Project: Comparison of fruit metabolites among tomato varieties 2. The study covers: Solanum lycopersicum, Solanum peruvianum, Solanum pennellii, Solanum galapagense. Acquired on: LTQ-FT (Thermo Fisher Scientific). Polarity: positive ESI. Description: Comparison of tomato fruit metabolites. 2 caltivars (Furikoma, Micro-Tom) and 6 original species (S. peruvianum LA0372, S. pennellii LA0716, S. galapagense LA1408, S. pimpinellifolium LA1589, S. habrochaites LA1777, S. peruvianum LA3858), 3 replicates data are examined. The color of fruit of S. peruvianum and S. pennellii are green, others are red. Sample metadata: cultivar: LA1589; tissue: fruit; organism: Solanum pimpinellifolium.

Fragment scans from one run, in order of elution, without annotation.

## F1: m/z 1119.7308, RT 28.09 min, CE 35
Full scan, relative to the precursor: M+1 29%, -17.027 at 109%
|| m/z || intensidade [%] ||
|| 486.656 || 54 ||
|| 654.370 || 17 ||
|| 730.742 || 16 ||
|| 777.356 || 32 ||
|| 786.106 || 16 ||
|| 795.520 || 33 ||
|| 810.677 || 34 ||
|| 826.758 || 27 ||
|| 903.262 || 36 ||
|| 909.604 || 43 ||
|| 957.220 || 100 ||
|| 973.516 || 17 ||
|| 1075.148 || 33 ||
|| 1101.534 || 18 ||

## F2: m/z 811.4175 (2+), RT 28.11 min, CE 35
|| m/z || intensidade [%] ||
|| 666.594 || 9 ||
|| 679.962 || 19 ||
|| 680.591 || 45 ||
|| 722.916 || 16 ||
|| 736.828 || 100 ||
|| 737.539 || 24 ||
|| 788.507 || 18 ||
|| 793.704 || 10 ||
|| 1065.449 || 6 ||
|| 1066.487 || 8 ||
|| 1164.528 || 9 ||
|| 1165.539 || 18 ||
|| 1166.591 || 6 ||
|| 1222.485 || 6 ||

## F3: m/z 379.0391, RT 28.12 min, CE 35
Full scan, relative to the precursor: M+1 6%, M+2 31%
|| m/z || intensidade [%] ||
|| 310.010 || 32 ||
|| 310.978 || 100 ||

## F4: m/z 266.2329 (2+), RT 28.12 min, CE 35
|| m/z || intensidade [%] ||
|| 149.152 || 4 ||
|| 166.102 || 13 ||
|| 167.054 || 7 ||
|| 174.110 || 8 ||
|| 202.031 || 53 ||
|| 203.122 || 4 ||
|| 221.068 || 2 ||
|| 223.189 || 4 ||
|| 238.097 || 100 ||
|| 248.419 || 7 ||
|| 249.279 || 6 ||
|| 257.596 || 4 ||
|| 258.276 || 4 ||
|| 488.319 || 3 ||

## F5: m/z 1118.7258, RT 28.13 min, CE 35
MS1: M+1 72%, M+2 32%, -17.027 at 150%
|| m/z || intensidade [%] ||
|| 497.095 || 55 ||
|| 640.000 || 46 ||
|| 719.735 || 51 ||
|| 837.488 || 29 ||
|| 840.183 || 36 ||
|| 920.034 || 23 ||
|| 956.380 || 100 ||
|| 966.224 || 72 ||
|| 1074.377 || 14 ||
|| 1096.708 || 100 ||
|| 1100.624 || 19 ||

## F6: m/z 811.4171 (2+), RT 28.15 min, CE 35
|| m/z || intensidade [%] ||
|| 666.247 || 13 ||
|| 667.059 || 7 ||
|| 680.254 || 57 ||
|| 681.036 || 17 ||
|| 722.751 || 12 ||
|| 736.785 || 100 ||
|| 737.560 || 35 ||
|| 788.559 || 27 ||
|| 793.891 || 8 ||
|| 1066.495 || 10 ||
|| 1164.472 || 7 ||
|| 1165.495 || 19 ||
|| 1166.516 || 8 ||
|| 1222.514 || 9 ||

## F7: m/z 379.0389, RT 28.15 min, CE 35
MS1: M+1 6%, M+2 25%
|| m/z || intensidade [%] ||
|| 310.082 || 40 ||
|| 310.961 || 100 ||

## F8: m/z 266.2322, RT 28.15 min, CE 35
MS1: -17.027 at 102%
|| m/z || intensidade [%] ||
|| 149.192 || 4 ||
|| 166.069 || 11 ||
|| 167.076 || 7 ||
|| 174.133 || 8 ||
|| 175.070 || 4 ||
|| 195.189 || 3 ||
|| 202.030 || 62 ||
|| 237.956 || 100 ||
|| 239.027 || 3 ||
|| 245.727 || 2 ||
|| 248.308 || 12 ||
|| 249.165 || 73 ||

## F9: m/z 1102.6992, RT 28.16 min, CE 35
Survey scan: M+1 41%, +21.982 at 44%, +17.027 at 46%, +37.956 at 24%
|| m/z || intensidade [%] ||
|| 485.312 || 15 ||
|| 486.311 || 19 ||
|| 607.291 || 10 ||
|| 647.305 || 15 ||
|| 648.282 || 36 ||
|| 665.266 || 89 ||
|| 666.259 || 100 ||
|| 892.065 || 11 ||
|| 892.992 || 10 ||
|| 971.457 || 9 ||
|| 989.408 || 13 ||
|| 1044.509 || 24 ||
|| 1074.678 || 10 ||
|| 1084.513 || 45 ||

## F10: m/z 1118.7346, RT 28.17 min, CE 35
|| m/z || intensidade [%] ||
|| 487.526 || 41 ||
|| 628.333 || 17 ||
|| 681.391 || 8 ||
|| 704.521 || 21 ||
|| 705.458 || 23 ||
|| 793.253 || 16 ||
|| 794.554 || 100 ||
|| 884.469 || 28 ||
|| 891.589 || 11 ||
|| 894.894 || 11 ||
|| 938.295 || 59 ||
|| 955.546 || 25 ||
|| 971.428 || 28 ||
|| 1030.632 || 16 ||

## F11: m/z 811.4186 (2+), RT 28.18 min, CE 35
|| m/z || intensidade [%] ||
|| 666.246 || 12 ||
|| 680.235 || 46 ||
|| 681.002 || 15 ||
|| 722.937 || 18 ||
|| 736.759 || 100 ||
|| 737.458 || 28 ||
|| 788.359 || 15 ||
|| 788.968 || 7 ||
|| 793.719 || 9 ||
|| 1066.444 || 6 ||
|| 1164.464 || 7 ||
|| 1165.477 || 17 ||
|| 1166.514 || 6 ||
|| 1222.579 || 9 ||

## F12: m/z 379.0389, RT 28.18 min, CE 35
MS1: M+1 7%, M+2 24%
|| m/z || intensidade [%] ||
|| 309.975 || 31 ||
|| 310.972 || 100 ||

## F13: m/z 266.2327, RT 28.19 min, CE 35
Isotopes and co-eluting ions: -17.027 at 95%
|| m/z || intensidade [%] ||
|| 138.076 || 2 ||
|| 166.055 || 8 ||
|| 167.046 || 8 ||
|| 174.060 || 11 ||
|| 202.026 || 46 ||
|| 206.174 || 2 ||
|| 219.837 || 3 ||
|| 222.764 || 5 ||
|| 224.225 || 3 ||
|| 238.033 || 100 ||
|| 239.100 || 3 ||
|| 248.273 || 13 ||
|| 249.106 || 50 ||
|| 251.189 || 4 ||

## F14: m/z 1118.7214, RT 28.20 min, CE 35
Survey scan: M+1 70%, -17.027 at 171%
|| m/z || intensidade [%] ||
|| 557.222 || 33 ||
|| 607.375 || 14 ||
|| 609.452 || 15 ||
|| 673.583 || 11 ||
|| 681.434 || 18 ||
|| 793.350 || 19 ||
|| 794.202 || 47 ||
|| 902.078 || 31 ||
|| 912.726 || 20 ||
|| 920.165 || 42 ||
|| 938.008 || 100 ||
|| 956.287 || 60 ||
|| 958.531 || 18 ||
|| 1000.520 || 61 ||

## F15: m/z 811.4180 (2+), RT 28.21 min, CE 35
|| m/z || intensidade [%] ||
|| 666.144 || 14 ||
|| 679.913 || 15 ||
|| 680.520 || 45 ||
|| 722.945 || 20 ||
|| 736.403 || 19 ||
|| 737.036 || 100 ||
|| 737.992 || 6 ||
|| 788.510 || 23 ||
|| 793.624 || 13 ||
|| 1066.491 || 7 ||
|| 1164.583 || 10 ||
|| 1165.518 || 15 ||
|| 1166.430 || 8 ||
|| 1222.544 || 8 ||

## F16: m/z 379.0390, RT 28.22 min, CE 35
|| m/z || intensidade [%] ||
|| 309.992 || 31 ||
|| 311.010 || 100 ||

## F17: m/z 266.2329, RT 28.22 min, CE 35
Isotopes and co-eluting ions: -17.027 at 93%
|| m/z || intensidade [%] ||
|| 166.056 || 6 ||
|| 167.055 || 4 ||
|| 174.074 || 4 ||
|| 175.076 || 2 ||
|| 201.952 || 40 ||
|| 202.891 || 2 ||
|| 221.057 || 3 ||
|| 223.097 || 3 ||
|| 235.124 || 2 ||
|| 237.986 || 100 ||
|| 239.122 || 4 ||
|| 248.282 || 6 ||
|| 249.206 || 14 ||

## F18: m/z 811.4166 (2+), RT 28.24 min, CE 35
|| m/z || intensidade [%] ||
|| 666.293 || 18 ||
|| 680.293 || 54 ||
|| 681.021 || 12 ||
|| 722.822 || 14 ||
|| 736.435 || 21 ||
|| 737.076 || 100 ||
|| 788.272 || 15 ||
|| 788.874 || 8 ||
|| 794.010 || 9 ||
|| 1066.354 || 8 ||
|| 1164.504 || 7 ||
|| 1165.508 || 20 ||
|| 1166.524 || 6 ||
|| 1222.516 || 8 ||

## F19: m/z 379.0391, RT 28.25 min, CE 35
|| m/z || intensidade [%] ||
|| 309.981 || 30 ||
|| 310.955 || 100 ||

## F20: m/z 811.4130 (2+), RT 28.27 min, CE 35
|| m/z || intensidade [%] ||
|| 666.211 || 8 ||
|| 680.275 || 36 ||
|| 680.985 || 15 ||
|| 722.748 || 10 ||
|| 723.472 || 5 ||
|| 736.905 || 100 ||
|| 788.443 || 13 ||
|| 789.091 || 5 ||
|| 793.634 || 7 ||
|| 802.078 || 6 ||
|| 1066.485 || 5 ||
|| 1164.522 || 6 ||
|| 1165.532 || 18 ||
|| 1222.557 || 8 ||

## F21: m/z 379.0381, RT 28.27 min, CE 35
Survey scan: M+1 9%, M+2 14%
|| m/z || intensidade [%] ||
|| 310.060 || 40 ||
|| 310.956 || 100 ||

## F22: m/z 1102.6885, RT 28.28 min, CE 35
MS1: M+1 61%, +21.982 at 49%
|| m/z || intensidade [%] ||
|| 485.415 || 13 ||
|| 486.296 || 23 ||
|| 608.317 || 9 ||
|| 647.298 || 19 ||
|| 648.247 || 14 ||
|| 665.353 || 63 ||
|| 666.322 || 100 ||
|| 891.450 || 6 ||
|| 892.497 || 10 ||
|| 893.396 || 8 ||
|| 971.281 || 8 ||
|| 989.392 || 13 ||
|| 1044.387 || 17 ||
|| 1084.688 || 39 ||

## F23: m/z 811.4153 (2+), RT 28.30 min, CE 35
|| m/z || intensidade [%] ||
|| 666.184 || 9 ||
|| 679.825 || 9 ||
|| 680.543 || 51 ||
|| 722.704 || 9 ||
|| 736.800 || 100 ||
|| 737.502 || 21 ||
|| 788.330 || 17 ||
|| 789.024 || 8 ||
|| 794.006 || 11 ||
|| 1065.681 || 6 ||
|| 1066.491 || 6 ||
|| 1164.550 || 9 ||
|| 1165.521 || 19 ||
|| 1222.540 || 8 ||

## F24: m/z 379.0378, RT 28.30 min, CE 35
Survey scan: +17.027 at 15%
|| m/z || intensidade [%] ||
|| 309.932 || 31 ||
|| 310.932 || 100 ||

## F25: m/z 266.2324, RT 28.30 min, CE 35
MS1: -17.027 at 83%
|| m/z || intensidade [%] ||
|| 138.168 || 6 ||
|| 166.091 || 14 ||
|| 167.010 || 6 ||
|| 174.148 || 10 ||
|| 202.024 || 53 ||
|| 203.031 || 4 ||
|| 222.975 || 3 ||
|| 237.974 || 100 ||
|| 239.066 || 2 ||

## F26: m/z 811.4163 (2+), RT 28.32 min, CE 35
|| m/z || intensidade [%] ||
|| 666.229 || 14 ||
|| 667.019 || 7 ||
|| 680.230 || 55 ||
|| 681.021 || 19 ||
|| 722.785 || 12 ||
|| 728.066 || 7 ||
|| 736.794 || 100 ||
|| 737.465 || 35 ||
|| 788.488 || 27 ||
|| 793.757 || 11 ||
|| 1066.462 || 8 ||
|| 1164.459 || 8 ||
|| 1165.458 || 16 ||
|| 1222.536 || 10 ||

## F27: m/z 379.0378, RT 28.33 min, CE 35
|| m/z || intensidade [%] ||
|| 309.983 || 31 ||
|| 310.950 || 100 ||

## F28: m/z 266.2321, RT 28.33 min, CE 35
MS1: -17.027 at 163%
|| m/z || intensidade [%] ||
|| 138.058 || 2 ||
|| 166.104 || 7 ||
|| 167.035 || 4 ||
|| 174.153 || 7 ||
|| 174.919 || 2 ||
|| 201.984 || 46 ||
|| 203.011 || 2 ||
|| 222.854 || 4 ||
|| 237.923 || 100 ||

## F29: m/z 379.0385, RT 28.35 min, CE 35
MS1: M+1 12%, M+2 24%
|| m/z || intensidade [%] ||
|| 309.910 || 28 ||
|| 310.941 || 100 ||

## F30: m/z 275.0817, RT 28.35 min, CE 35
|| m/z || intensidade [%] ||
|| 120.164 || 3 ||
|| 147.078 || 61 ||
|| 148.075 || 57 ||
|| 149.177 || 66 ||
|| 153.020 || 55 ||
|| 154.029 || 77 ||
|| 154.988 || 100 ||
|| 180.088 || 3 ||
|| 181.028 || 5 ||
|| 189.119 || 4 ||
|| 190.176 || 3 ||
|| 191.066 || 7 ||
|| 233.157 || 7 ||
|| 256.993 || 3 ||

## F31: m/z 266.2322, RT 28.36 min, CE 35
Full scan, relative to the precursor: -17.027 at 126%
|| m/z || intensidade [%] ||
|| 138.115 || 4 ||
|| 148.971 || 2 ||
|| 166.049 || 6 ||
|| 166.987 || 7 ||
|| 174.046 || 4 ||
|| 202.034 || 49 ||
|| 238.053 || 100 ||
|| 239.037 || 4 ||

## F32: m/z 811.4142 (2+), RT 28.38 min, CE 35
|| m/z || intensidade [%] ||
|| 666.201 || 11 ||
|| 680.201 || 35 ||
|| 680.976 || 17 ||
|| 722.781 || 10 ||
|| 723.472 || 4 ||
|| 736.910 || 100 ||
|| 737.882 || 4 ||
|| 788.542 || 17 ||
|| 793.634 || 9 ||
|| 1066.527 || 7 ||
|| 1164.556 || 7 ||
|| 1165.501 || 13 ||
|| 1166.463 || 6 ||
|| 1222.584 || 7 ||

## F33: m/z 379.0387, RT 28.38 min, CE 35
|| m/z || intensidade [%] ||
|| 309.936 || 29 ||
|| 310.924 || 100 ||

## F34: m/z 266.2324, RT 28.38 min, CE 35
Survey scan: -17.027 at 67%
|| m/z || intensidade [%] ||
|| 138.048 || 3 ||
|| 166.033 || 9 ||
|| 167.013 || 4 ||
|| 174.127 || 9 ||
|| 175.059 || 4 ||
|| 196.937 || 3 ||
|| 202.065 || 54 ||
|| 222.926 || 2 ||
|| 237.964 || 100 ||

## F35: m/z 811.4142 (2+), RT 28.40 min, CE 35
|| m/z || intensidade [%] ||
|| 666.274 || 14 ||
|| 680.387 || 61 ||
|| 722.944 || 16 ||
|| 728.270 || 5 ||
|| 736.307 || 12 ||
|| 736.997 || 100 ||
|| 788.536 || 22 ||
|| 793.794 || 10 ||
|| 1065.463 || 4 ||
|| 1066.418 || 7 ||
|| 1164.548 || 9 ||
|| 1165.529 || 20 ||
|| 1166.438 || 7 ||
|| 1222.591 || 7 ||

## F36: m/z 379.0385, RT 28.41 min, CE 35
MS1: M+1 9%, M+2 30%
|| m/z || intensidade [%] ||
|| 310.138 || 45 ||
|| 311.007 || 100 ||

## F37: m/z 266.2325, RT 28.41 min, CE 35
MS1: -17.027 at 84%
|| m/z || intensidade [%] ||
|| 138.101 || 5 ||
|| 166.121 || 15 ||
|| 167.167 || 7 ||
|| 174.018 || 5 ||
|| 175.043 || 3 ||
|| 202.027 || 77 ||
|| 223.071 || 3 ||
|| 238.043 || 100 ||
|| 248.228 || 2 ||
|| 250.859 || 4 ||

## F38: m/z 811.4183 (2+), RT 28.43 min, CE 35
|| m/z || intensidade [%] ||
|| 666.228 || 13 ||
|| 680.235 || 49 ||
|| 680.969 || 15 ||
|| 722.755 || 13 ||
|| 736.777 || 100 ||
|| 737.431 || 38 ||
|| 788.523 || 27 ||
|| 793.555 || 10 ||
|| 1065.517 || 6 ||
|| 1066.544 || 7 ||
|| 1164.630 || 11 ||
|| 1165.529 || 17 ||
|| 1166.464 || 6 ||
|| 1222.562 || 7 ||

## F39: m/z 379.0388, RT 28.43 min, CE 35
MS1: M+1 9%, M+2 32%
|| m/z || intensidade [%] ||
|| 310.120 || 36 ||
|| 311.035 || 100 ||

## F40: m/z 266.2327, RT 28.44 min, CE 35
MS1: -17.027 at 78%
|| m/z || intensidade [%] ||
|| 138.093 || 3 ||
|| 166.126 || 12 ||
|| 167.047 || 6 ||
|| 174.112 || 6 ||
|| 202.090 || 52 ||
|| 203.083 || 3 ||
|| 237.983 || 100 ||
|| 239.113 || 5 ||
|| 248.058 || 3 ||
|| 249.079 || 4 ||

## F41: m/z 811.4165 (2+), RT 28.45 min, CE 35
|| m/z || intensidade [%] ||
|| 666.455 || 14 ||
|| 680.266 || 46 ||
|| 680.980 || 15 ||
|| 723.021 || 14 ||
|| 728.129 || 5 ||
|| 736.822 || 100 ||
|| 737.502 || 22 ||
|| 788.479 || 22 ||
|| 793.671 || 9 ||
|| 1066.442 || 7 ||
|| 1164.488 || 8 ||
|| 1165.563 || 18 ||
|| 1166.505 || 7 ||
|| 1222.550 || 8 ||

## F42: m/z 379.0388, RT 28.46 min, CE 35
|| m/z || intensidade [%] ||
|| 309.965 || 33 ||
|| 310.955 || 100 ||

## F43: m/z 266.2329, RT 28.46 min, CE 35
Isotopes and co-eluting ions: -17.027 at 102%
|| m/z || intensidade [%] ||
|| 137.823 || 2 ||
|| 166.073 || 8 ||
|| 167.071 || 9 ||
|| 173.987 || 6 ||
|| 201.978 || 61 ||
|| 202.926 || 2 ||
|| 220.936 || 3 ||
|| 223.048 || 4 ||
|| 237.940 || 100 ||
|| 238.901 || 3 ||
|| 248.044 || 11 ||
|| 249.026 || 16 ||

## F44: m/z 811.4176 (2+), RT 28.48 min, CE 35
|| m/z || intensidade [%] ||
|| 666.214 || 10 ||
|| 680.433 || 65 ||
|| 722.827 || 14 ||
|| 728.055 || 6 ||
|| 736.751 || 100 ||
|| 737.493 || 32 ||
|| 788.552 || 25 ||
|| 794.055 || 8 ||
|| 1065.388 || 5 ||
|| 1066.530 || 8 ||
|| 1164.475 || 8 ||
|| 1165.491 || 20 ||
|| 1166.562 || 6 ||
|| 1222.568 || 7 ||

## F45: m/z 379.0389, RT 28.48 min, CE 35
|| m/z || intensidade [%] ||
|| 309.971 || 31 ||
|| 310.980 || 100 ||

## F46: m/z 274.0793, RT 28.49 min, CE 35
|| m/z || intensidade [%] ||
|| 120.091 || 2 ||
|| 147.065 || 65 ||
|| 148.040 || 88 ||
|| 152.997 || 100 ||
|| 153.997 || 81 ||
|| 179.124 || 4 ||
|| 180.099 || 4 ||
|| 189.067 || 3 ||
|| 190.135 || 9 ||
|| 232.160 || 7 ||
|| 256.099 || 4 ||

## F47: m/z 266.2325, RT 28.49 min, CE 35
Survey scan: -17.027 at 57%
|| m/z || intensidade [%] ||
|| 138.152 || 2 ||
|| 149.072 || 2 ||
|| 166.102 || 10 ||
|| 167.077 || 9 ||
|| 173.995 || 8 ||
|| 194.766 || 3 ||
|| 202.055 || 48 ||
|| 202.942 || 2 ||
|| 238.068 || 100 ||
|| 238.953 || 4 ||
|| 248.198 || 7 ||
|| 249.219 || 7 ||

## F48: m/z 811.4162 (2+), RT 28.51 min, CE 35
|| m/z || intensidade [%] ||
|| 666.173 || 11 ||
|| 679.946 || 14 ||
|| 680.600 || 43 ||
|| 723.018 || 13 ||
|| 728.171 || 7 ||
|| 736.933 || 100 ||
|| 788.354 || 14 ||
|| 789.098 || 6 ||
|| 793.640 || 8 ||
|| 1066.484 || 6 ||
|| 1164.560 || 5 ||
|| 1165.521 || 15 ||
|| 1166.514 || 6 ||
|| 1222.576 || 8 ||

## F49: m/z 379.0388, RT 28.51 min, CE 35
|| m/z || intensidade [%] ||
|| 309.978 || 32 ||
|| 310.971 || 100 ||

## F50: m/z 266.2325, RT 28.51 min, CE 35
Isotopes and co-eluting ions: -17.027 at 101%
|| m/z || intensidade [%] ||
|| 166.065 || 12 ||
|| 167.098 || 8 ||
|| 174.071 || 6 ||
|| 175.076 || 2 ||
|| 195.113 || 2 ||
|| 202.040 || 46 ||
|| 203.095 || 4 ||
|| 223.133 || 2 ||
|| 237.918 || 100 ||
|| 249.162 || 4 ||

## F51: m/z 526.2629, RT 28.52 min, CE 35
|| m/z || intensidade [%] ||
|| 184.149 || 3 ||
|| 201.185 || 75 ||
|| 229.110 || 2 ||
|| 230.976 || 3 ||
|| 260.244 || 39 ||
|| 278.224 || 31 ||
|| 334.142 || 6 ||
|| 352.355 || 6 ||
|| 431.300 || 2 ||
|| 452.699 || 5 ||
|| 474.365 || 9 ||
|| 482.293 || 100 ||
|| 492.031 || 5 ||
|| 508.023 || 4 ||

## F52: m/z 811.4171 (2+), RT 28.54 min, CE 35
|| m/z || intensidade [%] ||
|| 666.335 || 14 ||
|| 680.367 || 51 ||
|| 723.042 || 12 ||
|| 728.124 || 7 ||
|| 736.989 || 100 ||
|| 788.504 || 19 ||
|| 794.025 || 6 ||
|| 995.417 || 3 ||
|| 1065.450 || 4 ||
|| 1066.420 || 7 ||
|| 1164.480 || 8 ||
|| 1165.513 || 15 ||
|| 1166.523 || 4 ||
|| 1222.653 || 9 ||

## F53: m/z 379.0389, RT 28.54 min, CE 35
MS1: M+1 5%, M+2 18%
|| m/z || intensidade [%] ||
|| 309.976 || 33 ||
|| 310.957 || 100 ||

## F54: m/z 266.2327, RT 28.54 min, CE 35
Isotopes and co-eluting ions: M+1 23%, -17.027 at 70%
|| m/z || intensidade [%] ||
|| 166.044 || 11 ||
|| 167.143 || 7 ||
|| 174.026 || 9 ||
|| 201.969 || 61 ||
|| 203.147 || 3 ||
|| 220.136 || 4 ||
|| 223.065 || 2 ||
|| 238.065 || 100 ||
|| 248.266 || 17 ||
|| 249.099 || 48 ||

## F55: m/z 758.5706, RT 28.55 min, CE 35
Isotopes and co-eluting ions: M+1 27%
|| m/z || intensidade [%] ||
|| 345.937 || 13 ||
|| 442.394 || 16 ||
|| 451.011 || 17 ||
|| 454.303 || 18 ||
|| 496.486 || 39 ||
|| 502.310 || 53 ||
|| 516.309 || 12 ||
|| 569.703 || 15 ||
|| 593.347 || 13 ||
|| 596.502 || 75 ||
|| 661.814 || 15 ||
|| 676.082 || 16 ||
|| 714.316 || 100 ||
|| 741.531 || 16 ||

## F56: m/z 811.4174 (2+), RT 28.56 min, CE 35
|| m/z || intensidade [%] ||
|| 666.154 || 12 ||
|| 679.910 || 26 ||
|| 680.529 || 56 ||
|| 722.729 || 9 ||
|| 723.473 || 7 ||
|| 728.148 || 8 ||
|| 736.805 || 100 ||
|| 737.550 || 33 ||
|| 788.280 || 16 ||
|| 788.999 || 12 ||
|| 793.584 || 12 ||
|| 1164.503 || 9 ||
|| 1165.496 || 25 ||
|| 1222.622 || 10 ||

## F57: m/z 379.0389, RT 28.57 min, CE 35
|| m/z || intensidade [%] ||
|| 310.000 || 31 ||
|| 310.989 || 100 ||

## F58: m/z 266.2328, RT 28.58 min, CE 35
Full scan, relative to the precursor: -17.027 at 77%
|| m/z || intensidade [%] ||
|| 138.115 || 3 ||
|| 165.983 || 11 ||
|| 167.156 || 3 ||
|| 174.016 || 6 ||
|| 195.068 || 5 ||
|| 202.083 || 53 ||
|| 224.817 || 3 ||
|| 230.165 || 3 ||
|| 237.963 || 100 ||
|| 247.975 || 9 ||
|| 249.086 || 28 ||
|| 250.013 || 3 ||
|| 257.843 || 4 ||

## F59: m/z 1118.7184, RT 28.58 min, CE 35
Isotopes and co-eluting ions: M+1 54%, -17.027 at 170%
|| m/z || intensidade [%] ||
|| 371.889 || 100 ||
|| 717.819 || 99 ||
|| 731.345 || 35 ||
|| 794.181 || 70 ||
|| 817.088 || 55 ||
|| 837.361 || 20 ||
|| 956.010 || 91 ||
|| 961.954 || 32 ||
|| 997.660 || 19 ||
|| 1074.364 || 25 ||

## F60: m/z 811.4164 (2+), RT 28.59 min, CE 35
|| m/z || intensidade [%] ||
|| 666.319 || 14 ||
|| 679.813 || 7 ||
|| 680.476 || 46 ||
|| 722.821 || 11 ||
|| 723.604 || 4 ||
|| 736.929 || 100 ||
|| 788.387 || 10 ||
|| 789.101 || 7 ||
|| 793.556 || 9 ||
|| 1066.414 || 6 ||
|| 1164.649 || 8 ||
|| 1165.559 || 14 ||
|| 1166.537 || 4 ||
|| 1222.478 || 6 ||

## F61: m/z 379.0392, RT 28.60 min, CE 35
|| m/z || intensidade [%] ||
|| 310.014 || 35 ||
|| 310.975 || 100 ||

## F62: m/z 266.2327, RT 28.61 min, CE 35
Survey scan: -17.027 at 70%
|| m/z || intensidade [%] ||
|| 118.976 || 3 ||
|| 138.105 || 3 ||
|| 166.089 || 14 ||
|| 167.005 || 10 ||
|| 174.092 || 7 ||
|| 175.032 || 2 ||
|| 201.999 || 46 ||
|| 203.075 || 2 ||
|| 223.076 || 3 ||
|| 237.958 || 100 ||
|| 248.159 || 7 ||
|| 249.196 || 35 ||
|| 257.893 || 6 ||

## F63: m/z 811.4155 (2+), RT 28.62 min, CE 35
|| m/z || intensidade [%] ||
|| 666.340 || 16 ||
|| 680.245 || 53 ||
|| 680.991 || 13 ||
|| 722.787 || 13 ||
|| 723.444 || 6 ||
|| 736.747 || 100 ||
|| 737.456 || 31 ||
|| 788.480 || 22 ||
|| 794.055 || 9 ||
|| 1066.405 || 7 ||
|| 1164.502 || 9 ||
|| 1165.483 || 15 ||
|| 1166.487 || 6 ||
|| 1222.552 || 7 ||

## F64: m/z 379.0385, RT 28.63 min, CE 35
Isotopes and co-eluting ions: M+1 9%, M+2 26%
|| m/z || intensidade [%] ||
|| 310.139 || 38 ||
|| 311.017 || 100 ||

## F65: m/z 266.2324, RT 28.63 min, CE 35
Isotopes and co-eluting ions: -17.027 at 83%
|| m/z || intensidade [%] ||
|| 166.062 || 14 ||
|| 167.030 || 7 ||
|| 173.991 || 10 ||
|| 202.079 || 59 ||
|| 238.028 || 100 ||
|| 248.005 || 8 ||
|| 249.115 || 20 ||
|| 256.958 || 2 ||
|| 257.870 || 7 ||

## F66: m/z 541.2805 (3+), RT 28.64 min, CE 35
|| m/z || intensidade [%] ||
|| 491.336 || 13 ||
|| 497.688 || 2 ||
|| 509.768 || 9 ||
|| 525.806 || 6 ||
|| 582.738 || 3 ||
|| 680.018 || 4 ||
|| 736.491 || 100 ||
|| 737.525 || 3 ||

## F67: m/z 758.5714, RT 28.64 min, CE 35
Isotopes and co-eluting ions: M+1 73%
|| m/z || intensidade [%] ||
|| 218.166 || 15 ||
|| 281.159 || 31 ||
|| 307.889 || 15 ||
|| 478.292 || 17 ||
|| 502.370 || 100 ||
|| 560.340 || 23 ||
|| 566.191 || 18 ||
|| 575.543 || 22 ||
|| 582.599 || 19 ||
|| 595.942 || 62 ||
|| 596.659 || 25 ||
|| 680.328 || 17 ||
|| 690.583 || 17 ||
|| 740.107 || 82 ||

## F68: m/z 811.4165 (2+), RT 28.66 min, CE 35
|| m/z || intensidade [%] ||
|| 666.244 || 17 ||
|| 680.263 || 56 ||
|| 680.994 || 19 ||
|| 722.890 || 13 ||
|| 728.067 || 7 ||
|| 736.769 || 100 ||
|| 737.497 || 38 ||
|| 788.544 || 24 ||
|| 793.644 || 15 ||
|| 1066.518 || 8 ||
|| 1164.534 || 10 ||
|| 1165.526 || 20 ||
|| 1166.642 || 7 ||
|| 1222.417 || 11 ||

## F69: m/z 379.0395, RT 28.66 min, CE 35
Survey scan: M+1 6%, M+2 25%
|| m/z || intensidade [%] ||
|| 310.146 || 40 ||
|| 311.017 || 100 ||

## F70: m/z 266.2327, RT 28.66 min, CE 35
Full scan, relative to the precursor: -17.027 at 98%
|| m/z || intensidade [%] ||
|| 138.093 || 4 ||
|| 166.151 || 9 ||
|| 167.042 || 8 ||
|| 174.037 || 6 ||
|| 174.990 || 3 ||
|| 202.005 || 59 ||
|| 203.048 || 3 ||
|| 223.181 || 7 ||
|| 224.902 || 3 ||
|| 230.211 || 4 ||
|| 237.986 || 100 ||
|| 238.964 || 2 ||
|| 248.307 || 15 ||
|| 249.139 || 74 ||

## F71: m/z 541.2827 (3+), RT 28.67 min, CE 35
|| m/z || intensidade [%] ||
|| 491.313 || 14 ||
|| 497.742 || 3 ||
|| 509.779 || 8 ||
|| 525.736 || 7 ||
|| 680.098 || 5 ||
|| 736.513 || 100 ||

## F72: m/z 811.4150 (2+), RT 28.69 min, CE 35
|| m/z || intensidade [%] ||
|| 666.419 || 15 ||
|| 680.261 || 50 ||
|| 680.875 || 15 ||
|| 722.895 || 18 ||
|| 728.079 || 8 ||
|| 736.775 || 100 ||
|| 737.399 || 29 ||
|| 788.523 || 24 ||
|| 793.668 || 10 ||
|| 1066.558 || 8 ||
|| 1164.598 || 11 ||
|| 1165.564 || 19 ||
|| 1166.587 || 8 ||
|| 1222.536 || 8 ||

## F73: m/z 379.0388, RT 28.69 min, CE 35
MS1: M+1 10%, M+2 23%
|| m/z || intensidade [%] ||
|| 309.915 || 30 ||
|| 310.953 || 100 ||

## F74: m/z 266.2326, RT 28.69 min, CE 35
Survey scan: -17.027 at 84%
|| m/z || intensidade [%] ||
|| 138.123 || 6 ||
|| 166.007 || 11 ||
|| 167.163 || 6 ||
|| 174.097 || 8 ||
|| 195.101 || 4 ||
|| 202.069 || 43 ||
|| 222.870 || 5 ||
|| 238.005 || 100 ||
|| 238.951 || 4 ||

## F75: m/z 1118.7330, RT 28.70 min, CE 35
|| m/z || intensidade [%] ||
|| 601.918 || 97 ||
|| 663.143 || 99 ||
|| 665.956 || 34 ||
|| 698.689 || 100 ||
|| 739.160 || 40 ||
|| 744.454 || 25 ||
|| 845.800 || 79 ||
|| 866.607 || 25 ||
|| 901.360 || 47 ||
|| 902.782 || 47 ||
|| 955.627 || 95 ||
|| 972.539 || 42 ||
|| 1039.161 || 44 ||
|| 1083.222 || 35 ||

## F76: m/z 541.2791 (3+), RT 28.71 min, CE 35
|| m/z || intensidade [%] ||
|| 491.377 || 12 ||
|| 497.916 || 4 ||
|| 509.766 || 8 ||
|| 525.732 || 5 ||
|| 626.291 || 2 ||
|| 679.982 || 4 ||
|| 736.523 || 100 ||
|| 737.460 || 3 ||

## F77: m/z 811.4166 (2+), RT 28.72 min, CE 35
|| m/z || intensidade [%] ||
|| 666.220 || 11 ||
|| 680.217 || 50 ||
|| 681.011 || 19 ||
|| 722.881 || 11 ||
|| 728.391 || 7 ||
|| 736.417 || 17 ||
|| 737.023 || 100 ||
|| 788.471 || 23 ||
|| 793.674 || 9 ||
|| 1066.386 || 6 ||
|| 1164.776 || 11 ||
|| 1165.564 || 14 ||
|| 1166.498 || 6 ||
|| 1222.642 || 7 ||

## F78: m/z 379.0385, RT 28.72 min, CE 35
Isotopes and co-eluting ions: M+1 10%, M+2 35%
|| m/z || intensidade [%] ||
|| 309.986 || 29 ||
|| 310.945 || 100 ||

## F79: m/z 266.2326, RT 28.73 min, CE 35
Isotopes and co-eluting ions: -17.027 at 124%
|| m/z || intensidade [%] ||
|| 138.059 || 5 ||
|| 166.033 || 17 ||
|| 167.170 || 6 ||
|| 174.074 || 8 ||
|| 195.204 || 2 ||
|| 202.034 || 50 ||
|| 203.097 || 4 ||
|| 223.277 || 5 ||
|| 236.181 || 4 ||
|| 237.974 || 100 ||
|| 248.157 || 8 ||
|| 249.028 || 13 ||
|| 252.080 || 2 ||
|| 257.970 || 5 ||

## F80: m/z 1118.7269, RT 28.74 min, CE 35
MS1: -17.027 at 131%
|| m/z || intensidade [%] ||
|| 576.667 || 20 ||
|| 662.393 || 21 ||
|| 663.283 || 10 ||
|| 665.020 || 15 ||
|| 688.165 || 20 ||
|| 833.750 || 32 ||
|| 890.235 || 49 ||
|| 912.465 || 55 ||
|| 1010.307 || 100 ||
|| 1064.337 || 37 ||
|| 1100.592 || 70 ||

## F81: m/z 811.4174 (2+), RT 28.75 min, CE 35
|| m/z || intensidade [%] ||
|| 666.536 || 9 ||
|| 680.390 || 55 ||
|| 681.392 || 5 ||
|| 722.990 || 13 ||
|| 736.566 || 31 ||
|| 737.199 || 100 ||
|| 788.545 || 23 ||
|| 793.665 || 8 ||
|| 802.174 || 5 ||
|| 1066.477 || 7 ||
|| 1164.604 || 9 ||
|| 1165.588 || 16 ||
|| 1166.662 || 7 ||
|| 1222.449 || 9 ||

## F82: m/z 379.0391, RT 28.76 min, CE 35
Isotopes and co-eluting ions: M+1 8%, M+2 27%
|| m/z || intensidade [%] ||
|| 309.995 || 30 ||
|| 310.979 || 100 ||

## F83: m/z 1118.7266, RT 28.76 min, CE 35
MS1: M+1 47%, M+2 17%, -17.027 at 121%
|| m/z || intensidade [%] ||
|| 430.152 || 23 ||
|| 639.734 || 15 ||
|| 655.114 || 10 ||
|| 666.255 || 26 ||
|| 751.266 || 49 ||
|| 764.224 || 24 ||
|| 776.615 || 39 ||
|| 794.523 || 37 ||
|| 823.173 || 11 ||
|| 832.093 || 34 ||
|| 956.260 || 100 ||
|| 989.302 || 58 ||
|| 1086.072 || 36 ||
|| 1100.291 || 30 ||

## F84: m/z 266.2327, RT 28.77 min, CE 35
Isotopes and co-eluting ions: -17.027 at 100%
|| m/z || intensidade [%] ||
|| 166.039 || 10 ||
|| 167.154 || 6 ||
|| 174.052 || 5 ||
|| 194.889 || 4 ||
|| 202.042 || 44 ||
|| 223.043 || 2 ||
|| 238.032 || 100 ||
|| 238.861 || 2 ||
|| 249.157 || 3 ||
|| 250.895 || 2 ||

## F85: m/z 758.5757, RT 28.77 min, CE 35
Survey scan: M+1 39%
|| m/z || intensidade [%] ||
|| 281.249 || 41 ||
|| 298.891 || 32 ||
|| 433.487 || 35 ||
|| 450.384 || 20 ||
|| 457.495 || 18 ||
|| 502.298 || 100 ||
|| 560.418 || 24 ||
|| 564.008 || 20 ||
|| 596.498 || 74 ||
|| 640.534 || 32 ||
|| 650.171 || 31 ||
|| 714.255 || 64 ||
|| 739.934 || 78 ||
|| 740.621 || 72 ||

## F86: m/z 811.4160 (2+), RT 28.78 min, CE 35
|| m/z || intensidade [%] ||
|| 666.470 || 12 ||
|| 679.851 || 7 ||
|| 680.545 || 39 ||
|| 723.068 || 12 ||
|| 736.927 || 100 ||
|| 788.390 || 12 ||
|| 789.033 || 6 ||
|| 793.683 || 6 ||
|| 1065.417 || 4 ||
|| 1066.508 || 6 ||
|| 1164.578 || 7 ||
|| 1165.509 || 13 ||
|| 1166.591 || 4 ||
|| 1222.546 || 6 ||

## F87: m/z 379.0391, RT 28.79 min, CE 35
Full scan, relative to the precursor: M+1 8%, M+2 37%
|| m/z || intensidade [%] ||
|| 309.923 || 29 ||
|| 310.954 || 100 ||

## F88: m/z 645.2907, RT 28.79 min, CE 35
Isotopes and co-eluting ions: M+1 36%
|| m/z || intensidade [%] ||
|| 448.167 || 4 ||
|| 460.187 || 2 ||
|| 490.196 || 6 ||
|| 522.109 || 9 ||
|| 595.297 || 5 ||
|| 613.184 || 100 ||

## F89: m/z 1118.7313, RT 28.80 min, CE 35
|| m/z || intensidade [%] ||
|| 639.320 || 17 ||
|| 793.491 || 9 ||
|| 866.964 || 16 ||
|| 870.625 || 20 ||
|| 872.519 || 22 ||
|| 892.147 || 12 ||
|| 922.123 || 19 ||
|| 956.684 || 100 ||
|| 962.738 || 41 ||

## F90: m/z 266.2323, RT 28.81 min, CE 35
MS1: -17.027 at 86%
|| m/z || intensidade [%] ||
|| 138.084 || 4 ||
|| 165.964 || 10 ||
|| 167.060 || 5 ||
|| 174.039 || 7 ||
|| 202.005 || 60 ||
|| 221.075 || 3 ||
|| 223.110 || 4 ||
|| 238.071 || 100 ||
|| 248.130 || 6 ||
|| 249.142 || 22 ||
|| 253.892 || 2 ||
|| 258.307 || 2 ||

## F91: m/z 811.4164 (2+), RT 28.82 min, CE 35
|| m/z || intensidade [%] ||
|| 666.380 || 18 ||
|| 680.347 || 67 ||
|| 722.407 || 4 ||
|| 723.107 || 15 ||
|| 736.762 || 100 ||
|| 737.507 || 34 ||
|| 788.383 || 16 ||
|| 789.101 || 8 ||
|| 793.586 || 11 ||
|| 1066.492 || 8 ||
|| 1164.493 || 9 ||
|| 1165.471 || 18 ||
|| 1166.562 || 6 ||
|| 1222.605 || 10 ||
